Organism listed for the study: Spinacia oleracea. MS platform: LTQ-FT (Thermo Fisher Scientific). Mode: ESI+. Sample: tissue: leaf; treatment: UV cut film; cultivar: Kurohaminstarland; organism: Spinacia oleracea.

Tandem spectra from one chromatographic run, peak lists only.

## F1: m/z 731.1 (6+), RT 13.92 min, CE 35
#mass/charge Height
229.2 9
661.6 5
662.9 5
688.8 9
692.9 11
693.7 7
699.1 5
709.8 6
754.2 6
790.1 13
793.7 28
795.4 8
798.8 11
799.4 55
812.9 5
818.9 8
822.7 27
824.6 10
825.8 5
826.5 79
828.2 25
831.4 24
832.1 100
838.4 7
849.5 5
902.6 8
917.1 5
923.2 5
935.9 7
943.3 10
950.4 7
964.8 10
991.1 5
998.3 7
999.1 16
1004.8 13

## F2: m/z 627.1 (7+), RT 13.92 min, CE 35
#mass/charge Height
229.2 21
558.2 12
559.1 14
569.0 9
590.7 17
593.3 8
594.6 22
597.5 16
604.5 9
608.3 19
658.6 18
661.6 66
663.3 15
666.3 83
678.5 9
685.9 15
688.1 17
688.8 100
690.0 12
692.8 20
693.5 73
699.0 14
712.5 10
716.1 10
717.7 13
754.7 24
760.3 15
761.2 8
772.0 11
790.3 18
793.7 32
795.7 14
799.3 91
800.3 11
805.9 12
838.6 13

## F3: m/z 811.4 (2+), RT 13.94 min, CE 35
#mass/charge Height
666.1 23
666.9 5
680.1 66
680.9 12
722.6 17
723.5 4
727.7 4
728.4 5
736.6 100
737.5 16
788.1 16
789.0 4
793.0 8
793.9 4
994.4 4
995.4 3
1065.4 8
1066.5 7
1164.5 17
1165.5 18
1166.6 5
1221.5 10
1222.5 9

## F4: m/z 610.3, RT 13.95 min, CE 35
#mass/charge Height
174.1 3
195.1 16
236.3 10
365.2 15
366.3 5
368.2 10
397.2 100
398.2 24
436.2 15
448.2 98
449.2 22
577.3 24
578.3 8

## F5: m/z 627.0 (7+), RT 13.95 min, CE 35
#mass/charge Height
229.1 20
567.2 10
572.9 10
576.3 9
590.7 18
593.2 9
594.5 12
604.5 11
608.2 15
658.6 15
661.6 66
663.2 21
666.3 79
671.3 9
685.8 17
688.7 80
690.6 10
692.6 18
693.4 55
699.0 19
717.6 19
727.9 10
754.8 13
757.1 8
760.3 8
768.5 13
771.8 8
783.4 8
790.1 14
793.5 39
794.1 10
795.5 15
799.2 100
806.2 15
838.4 9
950.1 14

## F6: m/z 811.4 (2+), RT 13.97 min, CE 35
#mass/charge Height
308.2 3
665.8 12
666.5 14
679.7 37
680.4 50
722.3 10
723.0 16
727.6 6
728.5 3
736.5 100
737.4 18
788.1 16
789.0 3
793.1 8
793.9 6
994.4 5
995.3 3
1065.4 8
1066.4 6
1164.4 20
1165.4 14
1166.5 4
1221.4 10
1222.4 9

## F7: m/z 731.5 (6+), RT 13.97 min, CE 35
#mass/charge Height
229.2 10
340.2 7
666.0 9
666.6 7
688.8 16
693.4 24
709.5 15
763.5 7
768.9 7
771.6 7
790.2 22
793.7 29
795.6 11
799.3 72
804.1 6
806.1 8
819.0 9
822.6 22
826.4 71
828.4 23
831.3 9
831.9 100
838.4 8
850.5 9
894.9 6
904.5 6
920.7 6
923.0 7
943.5 7
950.1 13
950.7 9
964.7 13
984.0 7
991.0 10
998.4 11
999.2 6

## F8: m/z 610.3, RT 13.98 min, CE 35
#mass/charge Height
174.2 3
195.1 18
236.2 10
365.2 13
366.3 6
368.3 12
397.2 99
398.2 26
436.1 13
448.2 100
449.2 23
577.3 23
578.4 8

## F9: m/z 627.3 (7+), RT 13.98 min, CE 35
#mass/charge Height
229.2 17
558.3 10
566.0 8
572.7 8
577.6 10
581.5 9
590.5 8
593.3 12
594.5 17
604.5 10
608.5 28
658.5 14
659.4 8
661.7 70
663.2 20
666.3 80
685.8 21
688.7 100
690.6 13
692.2 11
693.3 69
699.0 19
716.4 13
717.7 9
722.4 8
740.8 12
754.8 10
768.4 13
771.8 15
790.2 16
793.7 40
795.8 20
799.2 87
800.0 16
828.5 10
964.3 9

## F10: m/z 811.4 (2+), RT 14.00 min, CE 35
#mass/charge Height
308.2 3
666.0 22
666.9 4
671.5 3
680.1 63
681.0 16
722.3 6
723.0 13
727.7 8
736.5 100
737.4 25
787.7 5
788.4 10
793.2 6
793.9 5
994.3 4
995.4 3
1065.3 8
1066.4 6
1164.4 17
1165.5 14
1166.5 6
1221.5 9
1222.5 10
1223.5 3

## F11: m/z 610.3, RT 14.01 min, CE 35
#mass/charge Height
174.2 3
195.1 17
236.1 9
365.3 12
366.3 4
368.2 12
397.2 95
398.3 22
434.3 3
436.2 12
448.2 100
449.2 24
577.2 22
578.3 9
592.3 3

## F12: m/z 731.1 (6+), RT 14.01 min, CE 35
#mass/charge Height
229.2 10
558.3 6
666.3 11
688.9 15
690.5 5
692.9 6
693.5 19
706.5 5
709.6 17
754.6 5
771.8 8
790.2 13
793.6 30
795.6 10
799.3 78
818.2 5
822.5 14
823.2 11
824.2 6
825.4 8
826.4 67
828.0 19
828.7 8
832.0 100
838.7 15
895.0 6
898.0 7
922.9 9
938.9 7
943.6 7
950.1 14
957.6 6
964.5 5
991.1 8
998.6 18
1005.6 5

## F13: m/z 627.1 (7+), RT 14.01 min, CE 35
#mass/charge Height
229.1 28
558.1 12
572.9 14
576.1 12
581.9 13
587.5 12
593.0 13
594.3 22
608.3 30
658.5 24
661.6 88
662.8 18
665.6 14
666.4 86
685.8 35
688.1 23
688.8 100
690.0 17
692.6 17
693.4 58
699.2 24
718.0 14
754.7 30
768.4 18
771.9 21
790.2 30
793.1 16
793.7 35
795.6 35
798.9 65
799.6 69
806.1 13
831.1 14
838.5 21
950.5 13
964.4 13

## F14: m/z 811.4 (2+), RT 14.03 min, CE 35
#mass/charge Height
666.2 28
667.0 7
671.7 4
679.7 25
680.5 75
722.7 19
723.4 4
728.0 8
736.3 38
737.0 100
788.3 26
793.5 9
994.4 7
995.5 3
1065.4 8
1066.4 8
1067.5 3
1164.5 19
1165.5 25
1166.4 7
1221.5 9
1222.5 14
1223.5 6

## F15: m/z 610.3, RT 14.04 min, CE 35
#mass/charge Height
174.2 3
195.1 17
224.2 3
236.2 9
365.2 14
366.2 4
368.1 12
397.2 97
398.2 22
436.1 12
448.2 100
449.3 20
577.2 24
578.2 8

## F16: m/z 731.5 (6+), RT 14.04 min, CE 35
#mass/charge Height
229.3 6
549.0 5
658.5 6
666.4 9
688.7 14
693.5 26
699.0 6
709.6 7
741.1 6
755.5 5
768.2 8
789.9 13
793.7 32
795.3 10
799.4 57
805.9 6
817.5 6
819.3 7
823.1 17
826.3 80
827.4 5
828.2 14
831.8 100
838.5 8
850.0 7
904.6 6
909.2 5
919.8 5
943.4 8
945.7 5
950.3 16
964.5 12
991.2 13
998.1 11
999.0 11
1005.0 6

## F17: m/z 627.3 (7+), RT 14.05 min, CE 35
#mass/charge Height
229.2 17
565.9 8
568.6 7
573.0 9
581.9 15
590.7 15
594.6 16
608.2 19
608.9 9
658.7 13
661.1 7
661.8 61
663.2 16
666.3 100
678.5 8
686.1 24
688.8 96
692.7 18
693.5 55
699.1 19
716.5 12
717.9 15
740.4 9
754.9 10
768.5 13
771.7 9
773.8 7
790.2 9
793.6 41
795.6 21
798.8 21
799.4 77
806.4 8
838.5 11
934.0 9
950.2 10

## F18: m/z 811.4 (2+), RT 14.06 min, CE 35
#mass/charge Height
308.2 4
666.0 21
667.0 4
680.0 67
680.9 14
722.2 8
722.9 12
727.6 5
728.3 3
736.5 100
737.4 15
788.1 17
788.9 4
793.2 7
793.8 3
994.4 5
1065.4 10
1066.4 6
1164.5 19
1165.5 14
1166.6 5
1221.5 10
1222.5 7
1223.4 3

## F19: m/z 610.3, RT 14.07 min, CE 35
#mass/charge Height
174.2 4
195.1 17
236.2 8
365.2 14
366.3 5
368.2 11
397.2 100
398.3 24
434.2 3
436.2 12
448.2 95
449.2 22
577.2 25
578.3 8

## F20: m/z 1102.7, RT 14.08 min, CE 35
#mass/charge Height
339.4 15
372.2 4
391.3 8
392.4 5
485.2 15
486.3 15
487.2 4
504.2 9
536.3 4
607.2 10
608.2 7
620.5 5
632.3 5
633.3 5
647.3 19
648.3 20
665.2 68
666.2 100
834.1 4
860.3 8
874.4 4
875.4 4
892.3 7
893.4 17
971.7 3
989.4 9
1044.3 45
1074.5 4
1084.5 36

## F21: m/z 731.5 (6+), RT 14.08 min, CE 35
#mass/charge Height
229.2 8
666.4 7
688.9 12
693.4 18
709.8 6
713.0 7
716.2 6
754.8 5
786.8 6
790.0 12
793.6 27
794.3 7
795.6 12
799.2 53
799.8 18
817.8 5
818.8 7
819.8 5
822.8 18
826.4 75
827.9 13
828.7 15
832.0 100
837.1 5
838.2 12
839.1 11
895.4 5
950.0 10
950.7 10
960.3 5
984.0 9
990.8 6
991.8 6
994.2 5
998.8 16
1014.4 7

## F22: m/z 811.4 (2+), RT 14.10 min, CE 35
#mass/charge Height
308.2 3
666.1 21
667.0 4
679.8 29
680.4 50
681.4 4
722.6 18
723.5 5
727.7 5
728.6 4
736.6 100
737.5 17
788.1 17
789.0 4
792.9 3
793.6 5
994.4 3
995.5 3
1065.4 8
1066.4 7
1164.5 20
1165.5 16
1166.5 5
1221.5 8
1222.6 10

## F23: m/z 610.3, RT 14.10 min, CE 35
#mass/charge Height
174.2 4
195.1 18
236.3 9
365.2 13
366.3 5
368.2 12
397.2 100
398.2 24
434.2 3
436.1 13
448.2 100
449.3 22
577.2 25
578.2 9

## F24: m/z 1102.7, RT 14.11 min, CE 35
#mass/charge Height
338.4 3
339.3 5
391.2 4
438.6 3
485.3 18
486.3 26
487.3 6
504.4 6
505.3 6
536.3 3
607.3 6
608.3 11
632.3 4
647.2 16
648.3 26
665.1 76
666.3 100
835.1 4
892.4 13
893.5 9
971.4 4
989.5 6
1044.4 40
1074.4 4
1084.0 4
1084.6 28

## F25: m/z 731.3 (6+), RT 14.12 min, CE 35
#mass/charge Height
229.2 10
658.5 6
661.4 9
666.2 8
688.9 9
693.3 22
709.0 6
717.9 9
768.4 5
783.7 8
786.7 10
790.0 8
793.5 17
794.2 5
795.9 13
799.2 83
806.1 8
822.6 20
823.2 13
824.6 6
826.3 80
827.8 10
828.4 14
831.9 100
839.0 11
850.1 7
866.2 6
904.1 7
909.4 8
936.1 6
943.8 6
950.2 10
960.4 5
963.9 6
999.0 19
1005.0 15

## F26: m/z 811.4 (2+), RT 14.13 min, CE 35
#mass/charge Height
666.0 24
666.9 5
679.7 30
680.4 39
722.6 14
723.5 3
727.7 8
736.6 100
737.4 18
787.8 8
788.5 11
793.0 7
794.0 4
994.4 5
1065.4 9
1066.5 5
1164.4 19
1165.4 16
1166.6 4
1221.4 10
1222.5 7

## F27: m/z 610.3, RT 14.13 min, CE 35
#mass/charge Height
174.2 3
195.1 16
236.2 9
365.2 13
366.2 5
368.2 11
397.2 100
398.2 24
434.1 4
435.5 3
436.2 12
448.1 96
449.2 21
577.3 21
578.3 8

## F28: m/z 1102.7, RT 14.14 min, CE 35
#mass/charge Height
339.3 9
358.1 3
391.2 3
485.3 16
486.3 18
487.2 14
505.4 7
514.3 8
536.2 3
607.2 7
608.3 10
633.4 5
647.2 15
648.3 21
665.2 63
666.3 100
746.3 6
834.4 5
891.3 3
892.3 13
893.3 9
971.5 6
1043.9 8
1044.6 26
1083.9 3
1084.6 36

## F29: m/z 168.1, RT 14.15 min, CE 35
#mass/charge Height
151.1 100

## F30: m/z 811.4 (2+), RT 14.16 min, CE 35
#mass/charge Height
308.2 4
666.1 26
667.0 4
680.0 69
681.0 12
722.6 18
723.4 3
727.6 6
736.6 100
737.4 22
787.7 6
788.5 12
793.2 7
793.9 4
994.4 6
995.4 3
1065.4 9
1066.4 6
1164.4 19
1165.4 16
1166.5 4
1221.4 9
1222.5 8
